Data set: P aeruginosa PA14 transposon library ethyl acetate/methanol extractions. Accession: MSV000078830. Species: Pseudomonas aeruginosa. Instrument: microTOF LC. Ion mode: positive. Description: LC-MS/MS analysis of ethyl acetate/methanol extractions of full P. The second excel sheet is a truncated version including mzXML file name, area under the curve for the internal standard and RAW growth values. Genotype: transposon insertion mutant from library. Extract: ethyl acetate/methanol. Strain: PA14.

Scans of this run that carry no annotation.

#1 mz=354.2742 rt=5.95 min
352.2708 | 422 / 312.2235 | 312 / 299.2068 | 328 / 296.1824 | 531 / 268.1697 | 328 / 257.1784 | 359 / 244.1310 | 468 / 199.1156 | 453 / 198.0915 | 718 / 186.0933 | 468 / 185.0800 | 500 / 173.0801 | 578 / 172.0741 | 624 / 159.0694 | 999

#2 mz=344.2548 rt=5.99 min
344.2561 | 999 / 342.2450 | 276 / 327.3030 | 68 / 287.1154 | 58 / 270.1572 | 58 / 214.1214 | 74 / 212.2414 | 51 / 212.1115 | 101 / 202.1224 | 89 / 199.0980 | 66 / 187.0801 | 91 / 175.0652 | 91 / 172.0668 | 170 / 162.0503 | 127 / 160.0743 | 46 / 159.0690 | 170 / 144.0477 | 68

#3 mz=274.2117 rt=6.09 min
274.2101 | 999 / 272.1993 | 80 / 259.1891 | 143 / 258.1884 | 424 / 256.2581 | 44 / 244.1698 | 103 / 232.1015 | 36 / 202.0904 | 73 / 187.0528 | 90 / 175.0592 | 195 / 174.0080 | 52 / 162.0493 | 42 / 159.0623 | 92 / 146.0580 | 65 / 144.0774 | 59

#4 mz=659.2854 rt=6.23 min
659.2899 | 999 / 611.1734 | 42 / 602.2243 | 44 / 582.2301 | 47 / 391.1989 | 55 / 357.2607 | 42 / 287.1796 | 55 / 178.9146 | 58

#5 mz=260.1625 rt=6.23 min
260.1624 | 999 / 258.1503 | 97 / 258.0786 | 26 / 190.0821 | 42 / 189.0728 | 91 / 188.0714 | 71 / 187.0536 | 25 / 186.0549 | 114 / 176.0698 | 31 / 175.0628 | 287 / 159.0697 | 33 / 147.0639 | 55 / 146.0667 | 26 / 93.0491 | 36

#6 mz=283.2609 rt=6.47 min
214.0837 | 135 / 202.0800 | 169 / 200.0702 | 513 / 198.0865 | 189 / 195.1777 | 135 / 192.0646 | 230 / 188.0713 | 263 / 187.1009 | 128 / 186.0588 | 999 / 185.0816 | 385 / 184.0736 | 162 / 176.0699 | 135 / 175.0602 | 655 / 163.1636 | 209 / 147.0696 | 169 / 146.0664 | 364 / 129.0450 | 128 / 121.0980 | 149 / 119.0585 | 175

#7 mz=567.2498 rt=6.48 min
565.3826 | 100 / 564.3580 | 54 / 523.2454 | 123 / 444.3414 | 96 / 324.1758 | 89 / 312.1898 | 108 / 308.1708 | 89 / 296.1934 | 73 / 295.0712 | 440 / 294.0613 | 999 / 286.1713 | 104 / 285.3033 | 85 / 284.2978 | 81 / 283.2720 | 108 / 270.1881 | 104 / 267.0332 | 85 / 266.0757 | 81 / 265.0578 | 135 / 261.1496 | 104 / 247.0979 | 77 / 207.1644 | 108 / 195.1777 | 123 / 184.0755 | 166 / 175.0649 | 127 / 163.1473 | 100 / 153.1291 | 131

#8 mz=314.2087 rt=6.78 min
314.2122 | 575 / 312.3616 | 999 / 312.1907 | 74 / 301.2380 | 80 / 300.2210 | 80 / 297.3233 | 67 / 296.3240 | 74 / 258.2212 | 71 / 241.1812 | 74 / 226.0817 | 100 / 212.0825 | 148 / 200.0694 | 206 / 188.0721 | 273 / 186.0605 | 87 / 175.0622 | 145 / 174.0477 | 151 / 162.0576 | 71 / 147.0613 | 100 / 144.0775 | 71 / 131.0799 | 61 / 102.0935 | 64 / 72.0805 | 112

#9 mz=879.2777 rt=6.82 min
475.0969 | 35 / 474.1048 | 87 / 473.1004 | 394 / 472.1061 | 210 / 471.1021 | 999 / 288.0308 | 37 / 286.0343 | 47 / 173.1193 | 48 / 172.1120 | 204 / 128.1421 | 24 / 116.0524 | 112

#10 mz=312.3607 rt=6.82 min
312.3601 | 999 / 300.2322 | 42 / 296.3255 | 110 / 236.1592 | 40 / 212.2218 | 49 / 202.0851 | 38 / 201.0715 | 51 / 200.0695 | 55 / 188.0705 | 86 / 186.0565 | 31 / 184.0749 | 37 / 183.2197 | 46 / 176.0524 | 64 / 175.0572 | 108 / 172.0748 | 47 / 146.0625 | 133 / 97.1006 | 40 / 72.0805 | 82

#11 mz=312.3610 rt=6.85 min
312.3624 | 999 / 214.0925 | 43 / 210.0916 | 52 / 202.0783 | 90 / 200.0697 | 41 / 199.0522 | 55 / 188.0779 | 117 / 175.0639 | 150 / 174.0623 | 36 / 162.0496 | 52 / 159.0774 | 36 / 147.0615 | 41 / 146.0633 | 64 / 144.0470 | 62

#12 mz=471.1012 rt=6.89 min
471.1069 | 77 / 469.4205 | 95 / 468.4310 | 325 / 451.4085 | 77 / 429.2733 | 50 / 427.3210 | 85 / 413.3772 | 60 / 390.7314 | 57 / 370.3532 | 82 / 369.3393 | 182 / 368.3484 | 377 / 328.3246 | 217 / 311.2909 | 347 / 303.2105 | 62 / 286.0349 | 85 / 204.0835 | 55 / 173.1169 | 62 / 172.1147 | 999 / 128.1411 | 57 / 116.0512 | 250

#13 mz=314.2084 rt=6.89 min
312.3582 | 999 / 260.0556 | 141 / 214.0923 | 52 / 213.1886 | 60 / 198.0819 | 157 / 189.0737 | 63 / 188.0712 | 97 / 186.0491 | 296 / 183.0644 | 81 / 182.0998 | 55 / 176.0626 | 76 / 175.0595 | 243 / 174.0453 | 178 / 170.0905 | 73 / 146.0571 | 123 / 133.1018 | 78 / 86.1010 | 58

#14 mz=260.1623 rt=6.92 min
260.1622 | 999 / 258.1410 | 29 / 244.0412 | 32 / 197.0790 | 50 / 188.0758 | 38 / 186.0584 | 91 / 176.0660 | 92 / 175.0607 | 354 / 159.0697 | 36 / 147.0772 | 55 / 146.0577 | 103 / 132.0893 | 39 / 105.0516 | 36

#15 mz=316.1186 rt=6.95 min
316.1146 | 721 / 314.2111 | 999 / 313.3689 | 192 / 309.1222 | 172 / 301.2394 | 86 / 300.2304 | 165 / 300.0898 | 165 / 262.0541 | 377 / 261.0594 | 281 / 260.0565 | 817 / 232.0536 | 172 / 230.1447 | 96 / 217.0218 | 96 / 209.1136 | 103 / 202.1126 | 89 / 197.0788 | 192 / 196.0816 | 83 / 192.0681 | 86 / 189.0767 | 83 / 188.0717 | 265 / 186.0608 | 83 / 175.0605 | 387 / 174.0540 | 83 / 162.0555 | 205 / 159.0695 | 112 / 156.0108 | 232 / 155.0674 | 116 / 154.0135 | 337 / 148.1069 | 109 / 147.0728 | 132 / 146.0604 | 281 / 135.1097 | 112 / 126.0175 | 86 / 123.0838 | 155 / 119.0861 | 119 / 107.0494 | 245

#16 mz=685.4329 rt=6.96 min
685.4352 | 999 / 647.7101 | 20 / 553.3582 | 17 / 483.8098 | 30 / 467.4347 | 16 / 435.1312 | 16 / 426.3208 | 16 / 400.2263 | 16 / 398.2903 | 20 / 380.2447 | 33 / 375.1163 | 20 / 314.2085 | 20 / 303.8773 | 22 / 289.2028 | 28 / 272.2031 | 16 / 174.1044 | 17 / 168.0106 | 62 / 129.1027 | 21

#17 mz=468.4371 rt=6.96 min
468.4379 | 313 / 466.5287 | 91 / 452.4196 | 55 / 451.4092 | 72 / 427.2887 | 65 / 425.3423 | 75 / 410.3121 | 85 / 394.3439 | 69 / 370.3579 | 59 / 369.3593 | 274 / 368.3517 | 999 / 329.3231 | 62 / 328.3266 | 349 / 327.2558 | 65 / 323.1750 | 69 / 321.3099 | 118 / 312.2970 | 150 / 311.2939 | 473 / 286.1863 | 82 / 286.0378 | 114 / 255.2292 | 72 / 226.2163 | 124 / 173.1134 | 72 / 172.1159 | 359 / 102.1001 | 104

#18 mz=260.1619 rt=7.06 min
230.0999 | 74 / 214.0867 | 74 / 200.0729 | 77 / 189.0667 | 68 / 188.0716 | 255 / 186.0582 | 169 / 176.0700 | 163 / 175.0632 | 999 / 172.0777 | 110 / 159.0720 | 121 / 148.0705 | 213 / 147.0674 | 56 / 146.0737 | 39 / 144.0494 | 157 / 105.0597 | 83 / 93.0689 | 80

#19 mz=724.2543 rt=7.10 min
703.4447 | 33 / 686.4473 | 280 / 686.2411 | 58 / 685.4449 | 999 / 685.2412 | 112 / 684.2427 | 142 / 683.2398 | 335 / 669.2089 | 26 / 668.2159 | 21 / 667.2072 | 28 / 627.1772 | 28 / 551.3253 | 26 / 359.0523 | 26

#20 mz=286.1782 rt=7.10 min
284.3280 | 107 / 283.2649 | 172 / 268.1940 | 122 / 226.1237 | 198 / 226.0183 | 178 / 214.1237 | 117 / 201.0786 | 289 / 200.0732 | 183 / 189.0804 | 172 / 188.0720 | 431 / 187.0632 | 375 / 186.0571 | 872 / 184.0795 | 157 / 177.0377 | 188 / 175.0642 | 999 / 174.0600 | 132 / 170.0933 | 127 / 162.0602 | 162 / 159.0589 | 137 / 147.0665 | 325 / 146.0592 | 477

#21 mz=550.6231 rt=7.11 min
548.3544 | 205 / 547.3490 | 336 / 513.4481 | 261 / 507.3710 | 177 / 415.2912 | 187 / 413.2768 | 411 / 382.2833 | 233 / 381.2577 | 999 / 363.2616 | 289 / 316.2162 | 233 / 299.3540 | 187 / 298.3327 | 280 / 256.1503 | 196

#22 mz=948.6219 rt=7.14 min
289.1993 | 47 / 288.1968 | 741 / 287.1867 | 203 / 286.1826 | 999

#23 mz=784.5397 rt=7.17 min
685.4566 | 52 / 607.3933 | 76 / 495.2732 | 62 / 298.2171 | 100 / 146.9854 | 57 / 124.0910 | 76 / 123.0976 | 329 / 122.0988 | 999 / 118.0876 | 68 / 100.1141 | 81 / 86.9258 | 100

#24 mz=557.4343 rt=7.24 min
557.4420 | 999 / 527.3856 | 51 / 360.1457 | 56 / 224.2649 | 93 / 206.0464 | 49

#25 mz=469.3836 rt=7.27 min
469.3809 | 999 / 467.3878 | 41 / 368.3574 | 136 / 329.3252 | 46 / 312.3039 | 41 / 311.2978 | 51 / 210.0839 | 36 / 204.0942 | 36 / 172.1157 | 133

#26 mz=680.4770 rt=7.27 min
678.3968 | 138 / 664.6172 | 93 / 664.4724 | 69 / 663.4574 | 438 / 608.4077 | 207 / 607.3937 | 886 / 552.3259 | 571 / 551.3306 | 984 / 499.0878 | 108 / 496.2684 | 335 / 495.2698 | 999 / 439.2017 | 640 / 406.3476 | 148 / 387.3400 | 108 / 384.1793 | 138 / 383.1410 | 172 / 364.1873 | 143 / 345.1501 | 113 / 327.0795 | 133 / 283.2733 | 93 / 273.1310 | 98 / 254.1322 | 177

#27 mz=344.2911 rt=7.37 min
344.2946 | 999 / 342.4202 | 15 / 342.2446 | 25 / 341.3891 | 28 / 330.2874 | 14 / 329.2695 | 94 / 328.2572 | 131 / 314.2430 | 8 / 293.1298 | 12 / 288.2177 | 24 / 258.2017 | 12 / 245.1579 | 18 / 244.1709 | 20 / 230.1587 | 15 / 217.1443 | 15 / 175.0701 | 21

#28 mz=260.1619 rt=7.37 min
260.1636 | 999 / 258.1402 | 51 / 231.1228 | 22 / 200.0755 | 28 / 189.0782 | 41 / 188.0709 | 84 / 187.0537 | 30 / 186.0534 | 94 / 177.0609 | 24 / 176.0636 | 86 / 175.0598 | 426 / 172.0670 | 33 / 159.0688 | 45 / 148.0741 | 46 / 147.0654 | 49 / 146.0599 | 63 / 130.0607 | 28 / 129.0668 | 27 / 121.0489 | 45 / 103.0557 | 29 / 95.8926 | 22

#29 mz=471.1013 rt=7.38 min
469.3835 | 186 / 468.4364 | 262 / 467.8215 | 56 / 447.2889 | 65 / 433.3521 | 86 / 429.3012 | 144 / 412.3684 | 128 / 381.3898 | 65 / 370.3462 | 125 / 369.3561 | 302 / 368.3591 | 349 / 329.3353 | 49 / 328.3268 | 79 / 315.0684 | 67 / 312.3000 | 81 / 311.2934 | 418 / 288.0338 | 174 / 286.0467 | 102 / 280.0948 | 53 / 278.2310 | 70 / 218.0658 | 77 / 173.1195 | 121 / 172.1886 | 35 / 172.1172 | 999 / 118.0592 | 49 / 117.0571 | 60 / 116.0509 | 165 / 102.0874 | 44 / 85.0635 | 72 / 84.0788 | 63

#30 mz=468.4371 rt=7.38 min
468.4314 | 291 / 466.8294 | 79 / 466.3785 | 88 / 465.3622 | 121 / 465.1507 | 82 / 453.3352 | 79 / 452.3721 | 65 / 427.3383 | 82 / 395.1552 | 82 / 370.3422 | 105 / 369.3619 | 197 / 368.3498 | 999 / 329.3172 | 52 / 328.3239 | 128 / 312.2989 | 154 / 311.2969 | 350 / 299.1848 | 115 / 286.0368 | 115 / 226.9363 | 69 / 210.1384 | 75 / 190.0207 | 88 / 172.1159 | 766 / 124.1116 | 75 / 123.1124 | 82 / 119.0794 | 115 / 116.0524 | 138 / 102.0913 | 167 / 71.0886 | 75

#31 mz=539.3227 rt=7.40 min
539.3195 | 139 / 537.3942 | 78 / 537.2526 | 21 / 536.4951 | 31 / 517.2833 | 36 / 501.5363 | 22 / 499.2886 | 51 / 498.2783 | 243 / 497.2768 | 999 / 492.2581 | 22 / 459.9946 | 27 / 443.2122 | 34 / 442.2231 | 107 / 441.2195 | 165 / 432.5020 | 21 / 400.3916 | 24 / 385.1573 | 41 / 288.2014 | 26 / 286.1811 | 22 / 283.2819 | 26 / 265.9606 | 22 / 253.0645 | 25

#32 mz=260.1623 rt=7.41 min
260.1625 | 999 / 258.2828 | 23 / 258.1451 | 173 / 257.2901 | 23 / 223.9114 | 21 / 214.1110 | 26 / 200.0605 | 26 / 196.0687 | 30 / 189.0729 | 66 / 188.0721 | 188 / 187.0600 | 110 / 186.0590 | 50 / 177.0773 | 28 / 176.0637 | 101 / 175.0604 | 380 / 173.0842 | 24 / 172.0725 | 50 / 162.0496 | 26 / 159.0717 | 79 / 148.0757 | 33 / 147.0668 | 70 / 146.0572 | 111 / 130.0676 | 29 / 129.0647 | 18 / 118.0657 | 21 / 104.0523 | 38

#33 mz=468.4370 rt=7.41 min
468.4390 | 483 / 466.3578 | 52 / 465.3647 | 122 / 429.3263 | 118 / 427.3343 | 92 / 418.3298 | 74 / 412.3801 | 74 / 376.3267 | 92 / 369.3506 | 192 / 368.3509 | 999 / 347.0567 | 77 / 338.0905 | 77 / 328.3243 | 214 / 312.2956 | 313 / 311.2907 | 759 / 299.1949 | 96 / 286.0328 | 100 / 281.1830 | 70 / 274.0251 | 111 / 268.0854 | 77 / 267.2720 | 88 / 233.1810 | 96 / 184.1639 | 63 / 172.1144 | 571 / 116.0521 | 284 / 109.1008 | 114 / 74.0965 | 81

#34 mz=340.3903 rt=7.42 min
340.3934 | 999 / 338.3285 | 47 / 195.1504 | 51 / 188.0745 | 61 / 172.0748 | 75

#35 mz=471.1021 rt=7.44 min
471.1064 | 64 / 469.4041 | 102 / 469.1465 | 110 / 468.4326 | 358 / 454.3897 | 79 / 453.4281 | 77 / 451.3809 | 79 / 432.3688 | 66 / 429.3389 | 59 / 428.2829 | 51 / 413.3592 | 92 / 412.3805 | 97 / 370.3566 | 140 / 369.3500 | 263 / 368.3517 | 731 / 367.2558 | 59 / 351.7984 | 69 / 328.3282 | 72 / 320.0307 | 112 / 312.2990 | 227 / 311.2920 | 603 / 288.0419 | 61 / 286.0439 | 79 / 270.0193 | 59 / 263.0472 | 95 / 260.1811 | 69 / 197.9741 | 59 / 184.1611 | 61 / 174.1078 | 84 / 172.1138 | 999 / 116.0524 | 268 / 90.9762 | 54 / 85.0632 | 84

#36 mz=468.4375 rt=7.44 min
468.4331 | 575 / 466.3825 | 53 / 465.3755 | 169 / 464.6538 | 70 / 449.3788 | 56 / 430.4094 | 53 / 426.3460 | 60 / 425.3463 | 49 / 369.3602 | 262 / 368.3469 | 999 / 328.3188 | 153 / 317.3111 | 67 / 312.3799 | 76 / 312.2977 | 102 / 311.2940 | 459 / 310.2992 | 72 / 298.2360 | 44 / 286.0305 | 63 / 284.0545 | 67 / 267.2716 | 58 / 217.1527 | 60 / 199.1417 | 72 / 172.1141 | 348 / 144.0774 | 100 / 116.0509 | 290 / 102.0890 | 81 / 85.0669 | 60 / 84.0843 | 76 / 81.0670 | 53

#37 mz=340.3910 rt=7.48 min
340.3936 | 999 / 196.0690 | 97 / 190.0204 | 90 / 184.1617 | 115 / 175.0647 | 115

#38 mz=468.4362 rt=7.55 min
465.3860 | 24 / 412.3726 | 58 / 371.3508 | 32 / 370.3628 | 26 / 369.3500 | 214 / 368.3531 | 999 / 329.3209 | 41 / 328.3348 | 142 / 313.2962 | 48 / 312.2953 | 82 / 311.2930 | 436 / 281.9984 | 38 / 280.0963 | 41 / 275.1999 | 46 / 234.0403 | 39 / 208.0840 | 36 / 172.1145 | 299 / 163.1400 | 60 / 162.1321 | 34 / 116.0502 | 58 / 107.0914 | 62 / 97.1015 | 62 / 85.0699 | 55 / 82.0751 | 51

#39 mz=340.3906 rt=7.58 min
340.3940 | 999 / 186.0534 | 118

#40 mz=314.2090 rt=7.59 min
314.2077 | 999 / 312.3501 | 60 / 312.1958 | 56 / 284.1524 | 116 / 270.1462 | 144 / 268.2741 | 123 / 228.1092 | 119 / 212.0925 | 70 / 200.0701 | 109 / 198.1274 | 116 / 188.0727 | 294 / 186.0612 | 161 / 184.8893 | 67 / 175.0614 | 172 / 162.0582 | 70 / 161.0455 | 105 / 149.0395 | 137
